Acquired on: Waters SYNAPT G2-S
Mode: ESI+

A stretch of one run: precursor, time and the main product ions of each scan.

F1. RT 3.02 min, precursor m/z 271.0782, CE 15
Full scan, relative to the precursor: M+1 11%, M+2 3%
{"data": {"109.0677": 11, "115.0545": 19, "119.9698": 12, "129.0684": 15, "130.9051": 12, "131.9269": 13, "132.0795": 21, "153.0334": 12, "155.0732": 12, "161.1436": 12, "162.0910": 21, "173.0597": 11, "174.7853": 11, "175.8773": 11, "189.0772": 12, "189.9713": 100, "190.9795": 26, "201.1126": 16, "211.8101": 16, "215.1189": 12, "230.0554": 11, "259.8540": 13}}

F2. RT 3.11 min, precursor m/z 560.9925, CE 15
{"data": {"121.0504": 61, "129.0188": 50, "185.1654": 100, "196.0211": 60, "214.0284": 100, "233.9759": 66, "239.9939": 80, "241.0138": 55, "247.9575": 68, "256.0588": 45, "271.9189": 63, "284.9756": 48, "345.1475": 51, "345.2036": 42, "364.3196": 46, "387.1428": 87, "400.1252": 52, "435.2555": 63, "488.2418": 73, "514.5288": 52, "536.1555": 46, "543.3025": 46}}

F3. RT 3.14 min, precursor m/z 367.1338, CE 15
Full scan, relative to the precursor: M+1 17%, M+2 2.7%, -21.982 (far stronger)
{"data": {"103.0537": 12, "146.0583": 10, "155.9740": 11, "159.0117": 9, "159.0844": 10, "160.9913": 11, "191.0742": 14, "191.0963": 14, "191.1035": 49, "195.1240": 11, "220.0701": 16, "223.0699": 12, "223.0786": 16, "238.1130": 14, "264.0054": 11, "267.9697": 11, "278.0712": 9, "282.1151": 10, "344.8585": 10, "349.1328": 11, "356.9484": 10, "367.1326": 100}}

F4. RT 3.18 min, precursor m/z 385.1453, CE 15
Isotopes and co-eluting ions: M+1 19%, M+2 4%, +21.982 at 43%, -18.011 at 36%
{"data": {"105.0682": 91, "109.1016": 70, "127.9808": 74, "162.1127": 76, "163.1120": 97, "189.9852": 70, "190.0786": 80, "192.1053": 70, "193.0339": 100, "198.0237": 85, "199.9792": 80, "204.0422": 72, "208.0929": 74, "213.0844": 80, "245.2979": 80, "247.0916": 93, "248.1231": 98, "254.0645": 72, "260.0553": 87, "287.0864": 76, "348.8091": 83, "378.0912": 76}}

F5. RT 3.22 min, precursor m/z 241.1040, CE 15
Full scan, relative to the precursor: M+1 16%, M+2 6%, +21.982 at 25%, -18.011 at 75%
{"data": {"115.0501": 52, "132.0815": 52, "133.9833": 58, "134.9762": 60, "141.0646": 50, "144.0523": 42, "153.1007": 48, "154.0650": 46, "157.0662": 48, "159.0476": 42, "159.9722": 50, "160.0779": 100, "160.9912": 78, "171.1147": 45, "172.1501": 90, "181.0682": 68, "185.0968": 42, "186.1309": 48, "197.1297": 44, "213.0748": 52, "223.0663": 44, "226.1027": 54}}

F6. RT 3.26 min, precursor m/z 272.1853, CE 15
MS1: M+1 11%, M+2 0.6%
{"data": {"121.0638": 52, "127.0528": 92, "141.0701": 63, "157.0744": 88, "157.1021": 44, "160.0856": 48, "160.9938": 41, "162.0928": 42, "163.0085": 54, "165.0715": 42, "168.9255": 100, "170.0584": 64, "176.9699": 54, "180.9216": 42, "181.0873": 39, "186.0684": 44, "186.0863": 44, "193.0408": 42, "196.9771": 42, "210.1722": 42, "259.0262": 42, "260.9326": 39}}

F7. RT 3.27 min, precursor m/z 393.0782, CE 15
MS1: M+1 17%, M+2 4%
{"data": {"101.0979": 87, "115.0567": 100, "123.0575": 44, "125.0930": 56, "130.0652": 46, "147.0432": 42, "174.0245": 41, "176.0085": 54, "191.0714": 40, "191.0925": 41, "201.0880": 65, "217.0880": 37, "221.0882": 41, "222.0328": 55, "231.0025": 41, "249.9408": 44, "316.1402": 42, "321.1294": 37, "324.0969": 64, "330.1522": 47, "357.1059": 51, "378.3136": 53}}

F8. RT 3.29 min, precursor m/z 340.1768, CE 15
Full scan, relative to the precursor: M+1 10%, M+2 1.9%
{"data": {"101.9412": 31, "133.0524": 43, "138.0797": 100, "138.8385": 36, "164.0686": 89, "185.8806": 32, "189.9853": 29, "194.7673": 37, "217.1941": 48, "247.0674": 38, "258.0786": 31, "260.8491": 34, "266.9652": 30, "272.9781": 32, "274.7072": 34, "283.7547": 39, "286.1350": 30, "286.7866": 29, "301.8036": 37, "307.0422": 41, "327.2874": 32, "337.0827": 36}}

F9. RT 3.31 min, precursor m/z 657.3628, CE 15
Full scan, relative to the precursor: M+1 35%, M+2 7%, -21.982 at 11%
{"data": {"148.0017": 1, "164.9193": 2, "193.0977": 1, "197.0475": 1, "214.0172": 1, "245.9583": 1, "317.1471": 1, "331.0514": 1, "337.0923": 3, "344.0519": 2, "382.2183": 1, "385.0200": 1, "395.1022": 1, "458.0497": 2, "480.7278": 1, "487.3857": 1, "535.1450": 1, "559.0076": 1, "580.5941": 2, "585.9127": 1, "608.5193": 3, "657.3627": 100}}

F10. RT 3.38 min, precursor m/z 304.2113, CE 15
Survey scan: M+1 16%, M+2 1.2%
{"data": {"120.0126": 25, "120.0809": 40, "121.0799": 32, "121.0883": 41, "124.0779": 32, "125.0944": 25, "133.9940": 27, "147.0152": 26, "162.0902": 27, "172.9721": 24, "175.0056": 30, "180.1002": 100, "188.0360": 95, "201.1428": 25, "209.8729": 71, "214.1330": 24, "217.1404": 29, "225.0519": 46, "227.8789": 33, "228.1219": 33, "242.7897": 36, "304.2108": 70}}

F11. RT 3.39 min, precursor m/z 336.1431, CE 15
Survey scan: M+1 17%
{"data": {"121.8730": 4, "125.0237": 100, "126.0240": 7, "130.0650": 4, "144.0569": 3, "144.1009": 5, "147.0439": 20, "149.1321": 4, "175.0389": 39, "176.0391": 10, "178.9879": 7, "193.0506": 21, "194.0539": 3, "204.0829": 3, "210.0641": 5, "216.0176": 6, "233.0361": 4, "241.1407": 4, "276.9346": 5, "277.0724": 14, "280.0630": 3, "336.1440": 18}}

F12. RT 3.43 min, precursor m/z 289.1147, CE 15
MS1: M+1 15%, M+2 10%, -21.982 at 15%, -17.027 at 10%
{"data": {"115.0525": 75, "118.9278": 55, "121.0667": 56, "135.0454": 73, "146.0477": 76, "165.0695": 48, "165.1101": 55, "167.0695": 58, "174.0877": 65, "175.0063": 71, "175.0727": 76, "184.9647": 54, "203.0692": 100, "205.0518": 54, "212.8705": 52, "226.0609": 48, "229.1460": 51, "230.0701": 58, "230.8793": 56, "245.0855": 65, "283.8259": 80, "289.1157": 80}}

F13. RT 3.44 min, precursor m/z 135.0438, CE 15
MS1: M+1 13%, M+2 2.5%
{"data": {"107.0480": 88, "135.0431": 100}}

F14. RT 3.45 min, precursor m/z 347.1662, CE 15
{"data": {"117.0351": 78, "132.9966": 100, "145.0771": 39, "149.0571": 42, "165.0735": 43, "167.0209": 44, "173.0704": 67, "175.0347": 38, "177.0051": 44, "197.1272": 43, "199.0807": 42, "204.0342": 57, "219.0207": 44, "222.0213": 38, "242.9747": 55, "246.9709": 39, "258.2210": 42, "260.1293": 55, "289.0762": 79, "305.1039": 43, "307.1271": 60, "327.9622": 80}}

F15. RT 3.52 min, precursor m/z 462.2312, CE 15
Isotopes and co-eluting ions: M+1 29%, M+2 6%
{"data": {"144.1004": 4, "144.1040": 6, "171.0801": 4, "173.0957": 5, "203.0504": 4, "208.8875": 4, "209.0288": 5, "214.9722": 4, "222.0769": 5, "227.1288": 7, "269.0688": 4, "272.1227": 6, "286.1962": 10, "290.1555": 6, "293.9644": 8, "299.9800": 4, "302.1245": 5, "320.1299": 10, "342.1446": 6, "385.1495": 6, "444.2240": 4, "462.2303": 100}}

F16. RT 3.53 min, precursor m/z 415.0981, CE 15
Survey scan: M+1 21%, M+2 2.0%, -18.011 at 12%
{"data": {"100.0785": 46, "107.0849": 58, "152.8927": 44, "156.0205": 100, "192.9093": 46, "196.9244": 72, "215.2755": 41, "217.0361": 49, "239.0605": 44, "239.0664": 68, "240.0691": 44, "249.8437": 48, "256.9828": 41, "262.0236": 66, "274.0895": 52, "277.1247": 54, "289.0538": 41, "293.8267": 65, "309.7909": 45, "310.1018": 62, "344.0599": 42, "374.1660": 59}}

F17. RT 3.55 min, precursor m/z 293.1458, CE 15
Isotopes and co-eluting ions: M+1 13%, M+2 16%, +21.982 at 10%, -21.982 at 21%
{"data": {"120.9727": 48, "121.0996": 38, "124.0064": 75, "124.0109": 42, "126.9689": 57, "127.0516": 38, "136.9904": 44, "157.9775": 81, "165.0648": 100, "166.0636": 42, "168.0687": 73, "169.0964": 61, "174.9046": 42, "178.0855": 43, "189.0650": 48, "197.9947": 37, "235.9268": 69, "236.0312": 40, "240.0927": 61, "248.9843": 36, "250.0650": 43, "254.0397": 38}}

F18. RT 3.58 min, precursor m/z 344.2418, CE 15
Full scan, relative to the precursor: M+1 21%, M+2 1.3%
{"data": {"123.1152": 5, "123.1195": 9, "130.0676": 4, "134.0618": 4, "136.0531": 6, "137.1311": 9, "144.1026": 27, "145.1064": 4, "147.1156": 20, "151.0725": 7, "152.9864": 4, "166.1315": 6, "173.9999": 9, "181.0229": 4, "184.0085": 7, "186.9931": 13, "202.0153": 8, "204.1107": 7, "230.8261": 5, "258.9011": 4, "303.1332": 4, "344.2418": 100}}

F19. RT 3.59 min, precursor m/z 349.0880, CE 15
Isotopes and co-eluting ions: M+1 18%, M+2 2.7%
{"data": {"118.9805": 18, "132.0100": 17, "152.8710": 20, "164.0278": 15, "173.0583": 21, "174.0564": 15, "180.8875": 24, "184.0078": 34, "186.9944": 51, "195.0094": 16, "199.0229": 56, "202.0170": 100, "207.0381": 22, "215.9748": 21, "218.9661": 17, "242.9613": 17, "245.8019": 16, "259.1360": 20, "261.0382": 16, "265.9838": 16, "285.9789": 22, "343.7074": 17}}

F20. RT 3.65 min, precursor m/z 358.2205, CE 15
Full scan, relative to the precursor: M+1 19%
{"data": {"110.9576": 27, "119.0839": 27, "125.8803": 38, "131.0712": 37, "132.9054": 31, "133.0998": 43, "141.0675": 21, "151.9908": 33, "165.0088": 27, "169.9928": 30, "180.0457": 25, "183.0997": 54, "188.1120": 22, "189.0196": 38, "203.1084": 44, "207.9827": 27, "210.0919": 35, "229.1108": 30, "261.1018": 34, "279.0589": 27, "284.8731": 25, "358.2171": 100}}

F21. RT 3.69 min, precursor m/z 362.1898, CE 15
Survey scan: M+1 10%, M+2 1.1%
{"data": {"108.0442": 52, "126.9841": 51, "144.0778": 57, "144.1021": 86, "150.9164": 73, "161.0493": 39, "165.0547": 47, "170.1182": 44, "183.0850": 73, "186.0743": 51, "189.0224": 40, "190.9802": 47, "193.0490": 62, "212.9348": 40, "225.0437": 42, "233.0865": 100, "241.0304": 40, "244.9796": 40, "255.1015": 53, "261.0816": 90, "285.0951": 56, "323.0783": 54}}

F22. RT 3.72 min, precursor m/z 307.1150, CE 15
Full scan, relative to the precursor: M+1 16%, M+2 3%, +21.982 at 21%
{"data": {"132.9760": 13, "133.8625": 12, "139.9944": 17, "153.0120": 14, "156.8924": 10, "171.9905": 10, "191.8586": 14, "191.9885": 10, "192.8693": 26, "207.8811": 20, "209.8722": 100, "209.8768": 31, "210.8761": 22, "227.8774": 15, "227.8847": 34, "228.0323": 12, "228.8907": 11, "231.1043": 14, "245.9827": 12, "250.8936": 12, "250.9003": 46, "268.9120": 11}}

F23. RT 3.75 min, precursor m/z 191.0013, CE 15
{"data": {"103.0534": 100, "105.0718": 47, "107.0503": 50, "107.0861": 53, "115.0534": 45, "116.9851": 35, "120.0041": 55, "121.0665": 83, "131.0849": 31, "132.9030": 32, "132.9071": 26, "133.0336": 62, "142.0526": 32, "144.0461": 63, "151.0176": 40, "152.0615": 40, "173.0469": 52, "173.9263": 27, "175.1341": 33, "179.0855": 70, "189.0704": 43}}

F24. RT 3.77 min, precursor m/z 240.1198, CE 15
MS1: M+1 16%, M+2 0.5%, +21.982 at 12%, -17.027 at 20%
{"data": {"105.0722": 58, "114.0826": 52, "115.0526": 88, "116.0580": 72, "120.0261": 53, "127.8595": 51, "131.0775": 77, "137.9695": 56, "145.0666": 45, "156.9056": 44, "159.0673": 59, "168.0815": 62, "168.0919": 45, "173.0954": 48, "186.1321": 100, "194.1864": 44, "200.0720": 45, "201.9954": 52, "213.0110": 44, "215.1182": 47, "219.2246": 53, "229.8246": 53}}

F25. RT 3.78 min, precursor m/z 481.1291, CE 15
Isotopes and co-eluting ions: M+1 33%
{"data": {"224.0085": 3, "305.0988": 100, "306.1003": 11, "306.1086": 5, "307.1131": 18, "360.1595": 3, "393.9038": 3}}

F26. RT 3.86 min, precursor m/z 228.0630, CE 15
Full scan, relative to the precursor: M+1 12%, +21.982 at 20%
{"data": {"115.0474": 16, "115.0550": 15, "118.0645": 21, "132.9031": 13, "141.0723": 12, "145.0625": 24, "147.0444": 14, "149.9078": 17, "159.9952": 100, "166.0682": 15, "169.0738": 12, "174.9844": 17, "175.9950": 19, "176.0703": 13, "184.9908": 17, "185.9900": 24, "187.0087": 63, "188.0113": 17, "197.1121": 14, "200.7897": 21, "203.0690": 16, "205.9447": 33}}

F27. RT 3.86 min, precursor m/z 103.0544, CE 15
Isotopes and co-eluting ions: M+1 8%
{"data": {"103.0518": 100, "103.0571": 46}}

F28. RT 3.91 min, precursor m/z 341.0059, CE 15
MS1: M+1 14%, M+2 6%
{"data": {"109.9830": 39, "110.9903": 23, "117.0704": 20, "127.0808": 28, "147.0402": 23, "161.0600": 23, "171.0812": 31, "199.8825": 24, "217.0598": 25, "219.8290": 20, "224.9095": 30, "227.0593": 23, "227.9302": 31, "248.1645": 35, "254.1181": 26, "261.0433": 42, "261.0520": 100, "262.0512": 21, "267.0759": 26, "284.9488": 26, "324.7112": 22, "325.8309": 35}}

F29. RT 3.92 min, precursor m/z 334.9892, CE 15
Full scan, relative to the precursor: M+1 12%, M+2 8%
{"data": {"116.0554": 53, "121.9808": 45, "133.0842": 47, "133.9152": 47, "137.0265": 75, "138.0631": 45, "146.9915": 53, "147.9994": 100, "173.0326": 47, "175.0885": 53, "179.1902": 48, "185.9956": 52, "205.1363": 45, "208.0819": 50, "227.0771": 62, "233.0865": 43, "234.8458": 67, "244.1423": 88, "248.9445": 63, "280.2152": 57, "316.1288": 62, "321.1039": 43}}

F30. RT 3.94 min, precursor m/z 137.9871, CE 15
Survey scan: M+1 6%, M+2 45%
{"data": {"137.1055": 100, "138.1045": 56}}

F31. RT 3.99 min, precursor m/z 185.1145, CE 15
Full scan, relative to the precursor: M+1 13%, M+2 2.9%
{"data": {"115.0589": 66, "116.0651": 66, "117.0727": 100, "143.0861": 93, "146.0818": 81, "150.9093": 47, "155.0761": 75, "156.0792": 94, "172.0973": 72, "172.8834": 75, "181.1348": 94}}

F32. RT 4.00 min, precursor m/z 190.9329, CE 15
{"data": {"115.0557": 54, "117.0681": 51, "130.0761": 46, "131.0874": 64, "134.1025": 59, "135.0253": 72, "135.0473": 38, "135.0832": 95, "136.0480": 41, "139.0547": 51, "147.1177": 49, "159.8064": 38, "170.9161": 36, "176.0616": 79, "178.0776": 100, "180.9796": 64}}

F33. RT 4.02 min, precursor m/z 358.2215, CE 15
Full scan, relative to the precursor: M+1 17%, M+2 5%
{"data": {"119.0866": 37, "123.1179": 43, "131.0839": 41, "133.1027": 50, "145.0766": 45, "147.9990": 42, "152.1136": 53, "158.9150": 47, "160.9878": 47, "162.1017": 46, "179.0845": 38, "189.0255": 61, "195.1135": 38, "199.1203": 42, "208.9933": 42, "218.9618": 88, "221.9449": 39, "232.0849": 42, "239.1294": 100, "254.0821": 72, "258.0458": 54, "273.1285": 38}}

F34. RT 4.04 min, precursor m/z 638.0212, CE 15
{"data": {"141.1044": 54, "145.0612": 61, "175.1203": 31, "183.1488": 21, "184.0729": 28, "186.0868": 39, "194.1295": 20, "211.1558": 21, "214.0808": 100, "224.7867": 22, "227.1149": 28, "232.0890": 21, "285.1560": 54, "417.1435": 21, "486.3039": 30, "501.2718": 26, "543.3223": 70, "569.8587": 32, "613.3687": 29, "613.8631": 31, "632.0074": 20, "632.6906": 24}}

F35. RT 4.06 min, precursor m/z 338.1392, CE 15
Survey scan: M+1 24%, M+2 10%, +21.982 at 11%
{"data": {"111.9616": 29, "119.0847": 31, "131.0175": 48, "147.9857": 34, "149.9747": 29, "151.9948": 32, "155.1168": 29, "165.0540": 32, "165.0697": 54, "177.0199": 72, "178.0245": 46, "183.1110": 58, "189.8714": 35, "194.0678": 54, "196.1162": 30, "199.0654": 67, "219.0825": 35, "220.0153": 31, "226.0050": 100, "267.1188": 64, "276.9375": 40, "321.1411": 34}}

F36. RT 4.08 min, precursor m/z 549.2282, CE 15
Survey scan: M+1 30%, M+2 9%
{"data": {"100.0502": 70, "160.0775": 64, "189.0218": 80, "194.0027": 58, "197.0808": 72, "288.6980": 100, "295.1277": 70, "297.1179": 56, "319.8304": 74, "355.0443": 90, "355.1054": 66, "356.1357": 58, "373.2302": 79, "377.1432": 64, "409.1904": 68, "419.3973": 58, "472.1586": 64, "511.1487": 62, "511.8424": 74, "513.7380": 76, "540.9868": 70, "549.2245": 90}}

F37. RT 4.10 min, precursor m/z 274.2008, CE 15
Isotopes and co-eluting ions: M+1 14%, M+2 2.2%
{"data": {"115.0592": 31, "117.0756": 36, "131.0502": 86, "132.9027": 64, "135.0802": 26, "144.1008": 31, "149.9057": 51, "150.9185": 29, "159.0800": 35, "163.1280": 42, "163.1601": 35, "165.0554": 32, "167.9182": 31, "174.9353": 35, "176.9622": 100, "178.1307": 35, "179.0208": 38, "181.0691": 26, "206.9335": 38, "232.7499": 30, "244.9963": 89, "274.1988": 64}}

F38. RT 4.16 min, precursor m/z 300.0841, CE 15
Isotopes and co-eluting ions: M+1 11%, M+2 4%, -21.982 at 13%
{"data": {"110.9774": 30, "113.9757": 100, "118.0636": 27, "133.1017": 35, "135.0158": 25, "135.1157": 29, "141.9692": 42, "152.9883": 30, "156.0929": 25, "171.0776": 28, "184.1164": 27, "189.0887": 27, "191.0648": 30, "194.9121": 36, "197.1331": 26, "197.9845": 27, "207.2359": 27, "227.0007": 25, "227.1226": 27, "228.0913": 26, "243.1140": 38, "244.0707": 40}}

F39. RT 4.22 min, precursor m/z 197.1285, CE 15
{"data": {"108.0576": 19, "114.9776": 51, "118.0440": 24, "118.9198": 41, "124.0076": 42, "128.0626": 42, "134.0953": 100, "134.8916": 19, "138.9663": 22, "139.0562": 38, "139.1673": 33, "147.1930": 30, "154.0619": 28, "155.0852": 19, "161.0289": 22, "164.0000": 33, "172.0704": 25}}

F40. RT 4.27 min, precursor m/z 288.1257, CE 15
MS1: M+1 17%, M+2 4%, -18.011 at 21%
{"data": {"105.0339": 71, "105.0707": 89, "110.0598": 48, "115.0539": 49, "119.0485": 56, "121.1034": 54, "131.0875": 62, "131.0921": 47, "143.0851": 47, "149.0581": 63, "152.9333": 57, "164.0079": 62, "185.1316": 46, "199.1441": 57, "201.1272": 53, "209.9184": 76, "220.0022": 70, "234.0887": 49, "240.1871": 42, "253.0950": 42, "257.1885": 100, "285.1888": 43}}

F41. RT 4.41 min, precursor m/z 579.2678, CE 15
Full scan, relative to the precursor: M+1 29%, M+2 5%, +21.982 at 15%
{"data": {"124.0080": 56, "130.0661": 68, "180.0686": 71, "201.1288": 49, "206.0860": 44, "218.9079": 44, "265.1172": 72, "275.1039": 43, "287.0966": 71, "304.1111": 53, "315.1231": 70, "315.1343": 60, "324.9533": 44, "361.0804": 100, "405.1168": 56, "406.1363": 72, "460.3326": 87, "467.0689": 50, "472.9078": 57, "504.1389": 54, "519.3243": 46, "579.2610": 71}}

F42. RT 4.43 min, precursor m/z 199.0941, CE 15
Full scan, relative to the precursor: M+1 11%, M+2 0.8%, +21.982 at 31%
{"data": {"101.9603": 42, "104.9264": 72, "117.9764": 36, "118.0515": 49, "129.0666": 57, "134.0191": 66, "138.0388": 100, "141.0733": 81, "148.0324": 43, "158.0284": 42, "160.0551": 49, "165.1997": 62, "169.8043": 42, "170.9237": 87, "171.1147": 58, "176.8978": 81, "181.9890": 62, "183.8738": 40, "187.0984": 96, "188.8371": 42, "189.9695": 47, "195.7738": 43}}

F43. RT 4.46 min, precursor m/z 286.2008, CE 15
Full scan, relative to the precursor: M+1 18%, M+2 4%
{"data": {"102.0451": 26, "119.0518": 28, "127.0538": 28, "129.0684": 26, "139.0206": 61, "143.0886": 33, "151.0633": 35, "151.0865": 23, "155.0853": 53, "156.0922": 31, "167.9363": 31, "178.0798": 28, "190.0786": 35, "191.0109": 38, "209.0108": 24, "209.8727": 100, "212.8727": 31, "213.0649": 31, "240.1006": 26, "241.0964": 34, "244.0986": 34, "250.8144": 29}}

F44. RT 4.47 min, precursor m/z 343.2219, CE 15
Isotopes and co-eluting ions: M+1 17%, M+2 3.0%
{"data": {"114.9577": 72, "127.0577": 53, "135.1402": 51, "150.9136": 100, "163.0376": 53, "171.0746": 61, "177.1298": 56, "179.0377": 60, "196.0839": 51, "196.8472": 68, "199.1440": 53, "206.0323": 49, "215.0363": 51, "215.1495": 98, "230.0847": 82, "239.1448": 51, "264.8373": 68, "267.1724": 63, "273.1315": 54, "285.0699": 58, "285.1883": 63, "310.9840": 46}}

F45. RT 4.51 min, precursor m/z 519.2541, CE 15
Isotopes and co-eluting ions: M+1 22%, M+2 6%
{"data": {"147.0805": 2, "183.9832": 5, "184.9163": 1, "185.0381": 4, "185.0454": 3, "235.1113": 2, "241.0752": 3, "249.1554": 2, "304.0861": 2, "337.8416": 2, "341.9693": 1, "343.1862": 3, "347.1770": 2, "357.2006": 7, "358.2092": 3, "369.1396": 3, "370.9089": 2, "382.7354": 1, "394.3628": 2, "394.7476": 1, "441.0981": 2, "519.2535": 100}}

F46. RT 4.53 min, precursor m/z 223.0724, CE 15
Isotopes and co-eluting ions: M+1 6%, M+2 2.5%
{"data": {"114.9385": 25, "120.0446": 52, "126.0545": 30, "132.9040": 100, "133.9132": 55, "140.9555": 42, "146.0937": 23, "149.9049": 48, "151.9214": 98, "153.0692": 37, "153.9079": 58, "158.9703": 40, "164.9845": 57, "165.0698": 25, "167.0817": 27, "167.9140": 44, "169.0681": 67, "182.0886": 25, "183.9816": 60, "190.9290": 38, "194.9060": 33, "209.0931": 43}}

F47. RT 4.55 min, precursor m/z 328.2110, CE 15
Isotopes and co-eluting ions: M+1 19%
{"data": {"107.0837": 10, "112.0228": 6, "137.0579": 6, "150.1005": 9, "151.8124": 8, "159.0106": 8, "187.1141": 7, "192.8708": 10, "209.8734": 100, "227.8819": 31, "228.8817": 11, "238.0262": 9, "245.8918": 11, "248.1024": 6, "249.8267": 6, "257.1209": 9, "263.1536": 6, "270.0551": 11, "273.0718": 9, "276.3376": 6, "303.1027": 6, "328.2106": 20}}

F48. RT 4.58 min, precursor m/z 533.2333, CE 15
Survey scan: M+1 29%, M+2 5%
{"data": {"135.1147": 4, "159.1173": 4, "176.0685": 3, "199.0210": 6, "251.7529": 4, "257.1268": 4, "289.1154": 4, "313.2095": 6, "313.2193": 4, "357.2023": 100, "357.4363": 3, "357.6905": 3, "358.2068": 39, "376.1867": 3, "394.7263": 4, "461.4204": 4, "473.1435": 4, "533.2322": 68}}

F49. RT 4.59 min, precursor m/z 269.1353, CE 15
{"data": {"107.0871": 63, "117.0652": 76, "129.0645": 66, "131.0874": 75, "132.0888": 60, "143.0721": 100, "147.0794": 57, "150.9145": 61, "151.9064": 45, "156.0943": 52, "159.0382": 43, "161.1324": 63, "164.0167": 52, "166.9379": 54, "175.1937": 46, "176.1172": 66, "189.0015": 60, "189.1277": 88, "189.9674": 46, "207.0827": 78, "210.8795": 48, "228.8913": 73}}

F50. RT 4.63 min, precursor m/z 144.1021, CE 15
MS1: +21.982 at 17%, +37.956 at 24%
{"data": {"116.0493": 20, "144.1020": 100}}

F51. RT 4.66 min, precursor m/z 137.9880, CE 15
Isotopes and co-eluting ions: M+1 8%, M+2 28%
{"data": {"126.0468": 100}}

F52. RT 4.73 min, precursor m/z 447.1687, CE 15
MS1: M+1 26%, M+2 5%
{"data": {"105.0696": 47, "119.0714": 45, "142.0866": 45, "143.0849": 61, "153.8748": 47, "157.0985": 100, "158.8321": 44, "166.0823": 53, "173.0982": 44, "183.0648": 44, "203.0843": 88, "219.0630": 61, "245.0869": 69, "253.0185": 47, "267.1759": 47, "271.0661": 44, "271.0946": 58, "329.2073": 53, "339.0509": 61, "356.9833": 56, "373.1663": 47, "427.8329": 52}}

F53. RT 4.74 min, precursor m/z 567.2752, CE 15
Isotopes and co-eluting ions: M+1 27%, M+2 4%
{"data": {"155.0379": 7, "164.0835": 10, "206.8647": 6, "206.9082": 6, "218.0098": 7, "262.0766": 6, "269.2278": 8, "276.0544": 6, "281.8380": 7, "362.9138": 12, "375.1310": 13, "391.1146": 9, "391.2078": 6, "391.2432": 100, "391.2509": 34, "392.2517": 38, "393.1435": 7, "393.2557": 21, "441.8368": 7, "458.7456": 9, "554.4219": 6, "567.2761": 30}}

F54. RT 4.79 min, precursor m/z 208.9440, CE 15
{"data": {"112.9655": 22, "117.0125": 34, "122.9696": 26, "125.9853": 33, "132.9010": 27, "132.9047": 52, "135.9055": 36, "141.0700": 34, "148.1136": 51, "149.9068": 100, "150.9136": 33, "150.9315": 26, "155.0474": 25, "163.1124": 28, "165.0653": 22, "172.0020": 25, "178.1966": 30, "181.9306": 25, "185.9288": 27, "190.0006": 45, "196.2523": 30, "198.1167": 33}}

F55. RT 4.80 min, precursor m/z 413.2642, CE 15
{"data": {"118.9203": 43, "191.0331": 32, "196.1248": 26, "197.0463": 39, "198.1142": 31, "203.0942": 27, "208.0170": 26, "225.0984": 44, "237.1128": 100, "240.1214": 27, "248.8314": 62, "249.1674": 27, "263.0410": 26, "285.0319": 29, "322.8747": 30, "339.8317": 58, "352.1509": 61, "357.2460": 27, "357.8414": 44, "374.0914": 41, "377.1875": 38, "413.2686": 51}}

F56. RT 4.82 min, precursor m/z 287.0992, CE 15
{"data": {"119.0336": 26, "129.0660": 59, "141.0686": 35, "157.0518": 31, "161.0799": 32, "167.0762": 41, "168.0409": 25, "168.9267": 25, "183.0903": 27, "191.9686": 29, "193.0040": 41, "194.0620": 33, "196.8804": 25, "202.8601": 26, "209.8707": 100, "209.8773": 36, "211.1500": 43, "211.8675": 30, "212.8714": 29, "220.0638": 28, "227.8840": 56, "250.8985": 25}}

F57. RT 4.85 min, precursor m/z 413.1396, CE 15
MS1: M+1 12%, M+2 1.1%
{"data": {"129.0725": 26, "133.0497": 42, "138.0642": 36, "179.9894": 39, "207.0168": 63, "223.1709": 37, "236.0129": 43, "237.1046": 86, "237.1118": 100, "238.1120": 36, "241.1397": 31, "249.8373": 48, "256.9621": 54, "277.0172": 26, "308.8681": 28, "313.1353": 29, "314.1882": 32, "320.7412": 40, "347.7225": 28, "354.1336": 26, "370.1483": 36, "393.0435": 38}}

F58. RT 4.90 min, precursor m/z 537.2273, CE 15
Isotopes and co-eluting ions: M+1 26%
{"data": {"165.0886": 5, "166.0942": 5, "225.0174": 6, "251.7795": 5, "273.1101": 4, "283.3416": 4, "343.1891": 31, "344.1778": 5, "344.1964": 8, "361.1966": 100, "362.2010": 12, "363.0098": 6, "377.3047": 6, "396.6843": 6, "404.4005": 4, "409.2857": 4, "454.9016": 7, "455.2419": 4, "488.0921": 4, "510.8669": 5, "518.9667": 6, "537.2266": 14}}

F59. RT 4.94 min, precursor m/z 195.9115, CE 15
{"data": {"106.0459": 32, "111.0447": 23, "113.9604": 100, "113.9649": 26, "138.0681": 52, "152.0620": 38, "153.1229": 63, "154.9046": 28}}

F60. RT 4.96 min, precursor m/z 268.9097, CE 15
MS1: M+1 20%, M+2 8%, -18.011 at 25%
{"data": {"130.0510": 88, "131.0891": 63, "132.9027": 93, "135.0772": 47, "141.0532": 46, "143.0887": 60, "145.0981": 100, "148.9223": 89, "149.9049": 37, "150.9043": 47, "152.0561": 46, "155.0869": 40, "165.9480": 56, "178.0792": 44, "183.1171": 40, "184.9476": 53, "189.9463": 42, "192.9169": 40, "198.0518": 46, "203.1141": 39, "211.9501": 58, "228.0662": 77}}

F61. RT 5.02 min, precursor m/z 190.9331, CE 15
{"data": {"110.9762": 32, "128.0598": 55, "130.0670": 43, "133.9257": 43, "134.8907": 38, "135.1193": 50, "138.0656": 41, "145.1008": 59, "147.0820": 100, "148.0484": 87, "173.1000": 52, "175.1058": 80, "181.0494": 59}}

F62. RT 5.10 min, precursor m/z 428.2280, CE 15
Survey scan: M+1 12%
{"data": {"107.0485": 62, "146.0966": 45, "163.9559": 66, "163.9877": 59, "174.9713": 57, "180.0999": 52, "191.0258": 45, "194.9668": 59, "233.0855": 62, "234.2356": 59, "249.0086": 52, "272.0309": 55, "275.8159": 100, "285.8335": 72, "286.7903": 59, "290.9792": 47, "293.0639": 50, "293.9017": 55, "294.0933": 74, "296.0163": 64, "305.1121": 53, "369.0338": 53}}

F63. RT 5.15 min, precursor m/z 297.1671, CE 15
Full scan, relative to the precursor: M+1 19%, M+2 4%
{"data": {"116.0633": 46, "132.9056": 65, "140.9159": 100, "140.9868": 48, "154.9997": 54, "158.9958": 62, "160.0870": 73, "169.1009": 88, "172.8579": 46, "173.9216": 98, "181.0682": 88, "183.9962": 60, "187.0952": 79, "198.9449": 46, "208.0201": 48, "211.0443": 46, "214.9746": 52, "218.9523": 52, "237.8789": 60, "244.1183": 67, "278.1280": 62, "292.8235": 48}}
